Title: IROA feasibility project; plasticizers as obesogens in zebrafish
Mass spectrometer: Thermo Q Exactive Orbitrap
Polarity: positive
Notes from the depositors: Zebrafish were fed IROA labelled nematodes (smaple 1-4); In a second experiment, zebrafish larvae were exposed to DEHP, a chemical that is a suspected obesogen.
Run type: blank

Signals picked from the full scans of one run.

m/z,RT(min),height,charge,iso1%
229.082,10.52,2.2e4,-,-
387.274,10.53,1.0e5,1,23
90.503,10.53,6.4e4,-,-
99.505,10.53,2.0e4,-,-
237.147,10.54,2.3e4,-,-
81.501,10.54,1.7e4,-,-
311.146,10.54,4.5e4,-,-
90.550,10.55,6.1e4,-,-
183.101,10.55,2.8e4,-,-
99.559,10.55,1.8e4,-,-
73.532,10.55,6.4e4,-,-
70.514,10.55,3.5e4,-,-
103.037,10.56,6.9e4,-,-
159.112,10.56,1.6e4,-,-
136.021,10.56,3.3e4,-,-
83.037,10.56,4.0e4,-,-
83.517,10.57,7.1e4,-,-
73.532,10.57,6.6e4,-,-
119.086,10.57,6.8e4,-,-
74.096,10.57,5.8e4,-,-
132.531,10.57,2.2e4,-,-
90.548,10.58,6.4e4,-,-
137.132,10.58,2.3e4,-,-
182.599,10.58,1.7e4,-,-
266.172,10.59,7.2e4,-,-
81.014,10.59,1.8e4,-,-
90.507,10.60,6.1e4,-,-
121.065,10.60,5.2e4,-,-
89.107,10.60,1.7e4,-,-
544.346,10.60,2.5e4,-,-
405.283,10.61,1.1e5,1,25
222.118,10.61,7.2e4,2,27
242.632,10.61,7.2e4,2,23
422.311,10.61,6.2e4,1,16
230.174,10.61,4.6e4,-,-
156.984,10.61,2.6e4,-,-
443.238,10.61,2.6e4,-,-
83.039,10.61,1.8e4,-,-
235.130,10.61,5.6e4,1,10
195.137,10.61,3.2e4,-,-
